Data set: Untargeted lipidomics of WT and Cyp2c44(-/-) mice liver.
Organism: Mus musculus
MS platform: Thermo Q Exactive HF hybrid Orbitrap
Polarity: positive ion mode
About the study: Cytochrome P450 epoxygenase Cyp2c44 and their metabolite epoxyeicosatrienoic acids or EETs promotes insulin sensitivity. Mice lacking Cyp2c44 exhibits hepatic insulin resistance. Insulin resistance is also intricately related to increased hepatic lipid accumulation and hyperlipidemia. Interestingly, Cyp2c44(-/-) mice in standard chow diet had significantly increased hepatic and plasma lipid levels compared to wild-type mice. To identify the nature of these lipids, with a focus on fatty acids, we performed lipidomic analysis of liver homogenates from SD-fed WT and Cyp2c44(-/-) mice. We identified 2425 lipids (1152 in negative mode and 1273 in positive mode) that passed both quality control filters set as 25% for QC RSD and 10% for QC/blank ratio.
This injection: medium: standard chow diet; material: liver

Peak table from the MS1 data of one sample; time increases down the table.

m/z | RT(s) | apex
832.6240 | 541 | 1.1e6
1565.2290 | 541 | 1.0e6
720.5552 | 542 | 1.0e7
644.5621 | 542 | 9.3e6
798.6001 | 542 | 6.2e6
644.5982 | 542 | 6.2e6
822.6386 | 542 | 6.2e6
790.6588 | 542 | 3.0e6
876.6870 | 542 | 1.9e6
669.5461 | 542 | 1.5e6
257.2263 | 542 | 1.2e6
928.7613 | 543 | 9.1e6
555.4771 | 543 | 6.6e6
926.7462 | 543 | 6.1e6
548.5391 | 543 | 5.4e6
764.6412 | 543 | 5.1e6
900.7315 | 543 | 4.4e6
976.7602 | 543 | 2.7e6
918.7404 | 543 | 2.5e6
782.6521 | 543 | 2.5e6
574.5552 | 543 | 1.9e6
794.6447 | 543 | 1.8e6
1442.3992 | 543 | 1.7e6
874.7152 | 543 | 1.2e6
1130.2941 | 543 | 7.2e6
605.5843 | 543 | 6.8e6
756.6357 | 543 | 5.2e6
944.7557 | 543 | 4.8e6
950.7451 | 543 | 3.7e6
1046.7873 | 543 | 2.9e6
734.7393 | 543 | 2.7e6
970.7701 | 543 | 2.6e6
968.7540 | 543 | 2.6e6
537.4660 | 543 | 2.5e6
618.5464 | 543 | 1.8e6
942.7365 | 543 | 1.3e6
1062.7833 | 543 | 1.3e6
936.7912 | 543 | 1.2e6
935.7501 | 543 | 1.2e6
924.7299 | 543 | 1.2e6
858.6806 | 543 | 1.1e6
696.5780 | 544 | 1.1e7
746.6063 | 544 | 5.4e6
834.6012 | 544 | 3.6e6
764.5238 | 544 | 3.3e6
722.5938 | 544 | 3.3e6
808.6669 | 544 | 3.0e6
960.7605 | 544 | 2.6e6
986.7652 | 544 | 2.2e6
924.7853 | 544 | 1.6e6
988.7776 | 544 | 1.3e6
912.7264 | 544 | 9.9e5
994.7718 | 544 | 9.7e5
892.6790 | 545 | 7.7e6
782.6059 | 545 | 6.8e6
567.4766 | 545 | 3.1e6
834.6791 | 545 | 3.1e6
584.5031 | 545 | 2.4e6
736.6119 | 545 | 2.0e6
1208.9043 | 545 | 1.6e6
200.1642 | 545 | 1.2e6
369.3511 | 545 | 1.1e6
710.5947 | 545 | 3.9e6
1070.3274 | 545 | 3.2e6
946.7705 | 545 | 3.1e6
763.6625 | 545 | 2.9e6
984.7491 | 545 | 2.1e6
417.3362 | 545 | 1.0e6
327.2893 | 545 | 9.9e5
803.6668 | 546 | 3.1e6
848.6190 | 546 | 2.5e6
1043.7799 | 546 | 2.4e6
958.7482 | 546 | 1.8e6
694.7071 | 546 | 1.6e6
738.5904 | 546 | 1.5e6
809.6248 | 546 | 1.0e6
830.6891 | 546 | 9.5e5
664.6971 | 547 | 7.4e6
920.7565 | 547 | 7.0e6
606.5823 | 547 | 6.3e6
646.5783 | 547 | 4.9e6
632.5995 | 547 | 4.9e6
744.6273 | 547 | 4.4e6
568.5658 | 547 | 4.4e6
1203.0254 | 547 | 4.1e6
738.6259 | 547 | 3.2e6
724.6104 | 547 | 3.1e6
972.7357 | 547 | 2.6e6
910.7514 | 547 | 2.6e6
627.5371 | 547 | 1.8e6
934.7487 | 547 | 1.7e6
765.5264 | 547 | 1.6e6
864.6938 | 547 | 1.5e6
888.7286 | 547 | 1.3e6
963.7688 | 547 | 1.1e6
796.6683 | 547 | 1.1e6
754.6542 | 547 | 1.1e6
645.5458 | 548 | 1.1e7
730.5756 | 548 | 9.6e6
952.7597 | 548 | 7.4e6
269.2262 | 548 | 6.5e6
878.7448 | 548 | 5.6e6
929.7652 | 548 | 5.6e6
202.2162 | 548 | 3.6e6
361.2735 | 548 | 3.5e6
876.7301 | 548 | 3.4e6
1516.4196 | 548 | 3.3e6
783.6108 | 548 | 3.3e6
718.6125 | 548 | 2.9e6
978.7740 | 548 | 2.8e6
770.6474 | 548 | 2.7e6
700.5899 | 548 | 2.6e6
908.7371 | 548 | 2.1e6
620.5619 | 548 | 1.8e6
287.2366 | 548 | 1.7e6
752.6407 | 548 | 1.7e6
549.4650 | 548 | 1.7e6
792.7819 | 548 | 1.7e6
969.7573 | 548 | 1.6e6
692.5803 | 548 | 1.4e6
972.7846 | 548 | 1.3e6
882.7214 | 548 | 1.3e6
914.7451 | 548 | 1.3e6
580.5666 | 549 | 8.2e6
1283.1081 | 549 | 6.3e6
1204.3134 | 549 | 5.5e6
1179.0241 | 549 | 4.8e6
1257.0919 | 549 | 4.3e6
732.5907 | 549 | 4.2e6
946.7218 | 549 | 2.0e6
756.5921 | 549 | 1.7e6
300.9916 | 549 | 1.6e6
301.2163 | 549 | 1.5e6
551.5027 | 549 | 1.3e6
629.5516 | 549 | 1.3e6
1159.0001 | 549 | 1.3e6
1030.7922 | 549 | 1.2e6
1259.1065 | 549 | 1.0e7
832.2418 | 549 | 9.2e6
551.4816 | 549 | 9.1e6
595.5296 | 549 | 8.0e6
621.5443 | 549 | 5.6e6
1153.0105 | 549 | 4.2e6
1213.0693 | 549 | 2.6e6
1239.0809 | 549 | 2.6e6
766.6575 | 549 | 2.3e6
639.5131 | 549 | 1.6e6
203.4171 | 550 | 8.9e6
203.4232 | 550 | 8.0e6
819.6957 | 550 | 7.7e6
819.4652 | 550 | 4.9e6
203.6678 | 550 | 4.8e6
203.6739 | 550 | 4.3e6
813.2597 | 550 | 3.2e6
839.7002 | 550 | 2.3e6
742.5979 | 550 | 2.1e6
876.6855 | 550 | 1.5e6
774.6035 | 552 | 6.4e6
554.5505 | 553 | 7.6e6
782.2213 | 553 | 3.3e6
1561.2570 | 553 | 2.1e6
810.6845 | 554 | 3.4e6
628.6036 | 554 | 3.1e6
830.6610 | 554 | 2.1e6
566.5503 | 554 | 1.9e6
1407.2584 | 554 | 1.9e6
804.6486 | 554 | 1.7e6
918.6927 | 554 | 1.5e6
748.5886 | 554 | 1.4e6
714.6047 | 555 | 5.6e6
672.5934 | 555 | 3.7e6
1278.3302 | 555 | 3.2e6
676.5876 | 555 | 3.0e6
852.6834 | 555 | 2.6e6
771.6382 | 555 | 1.7e6
1019.7786 | 555 | 1.4e6
1045.7947 | 555 | 1.3e6
652.5884 | 556 | 1.0e7
285.2211 | 556 | 9.0e6
576.5711 | 556 | 8.2e6
786.6033 | 556 | 5.7e6
952.7601 | 556 | 4.4e6
1588.3453 | 556 | 3.7e6
922.7711 | 556 | 2.8e6
856.6776 | 556 | 2.4e6
854.6953 | 556 | 2.3e6
718.5989 | 556 | 2.1e6
831.7011 | 556 | 1.7e6
678.6041 | 556 | 1.6e6
859.7252 | 556 | 1.5e6
555.4768 | 556 | 1.5e6
1071.8114 | 556 | 1.4e6
756.6153 | 556 | 1.3e6
979.7798 | 556 | 1.1e6
987.7806 | 556 | 9.8e5
638.6077 | 556 | 9.7e5
1219.3647 | 557 | 1.9e6
1218.3622 | 557 | 1.4e6
858.7230 | 557 | 1.3e6
600.5559 | 557 | 1.2e6
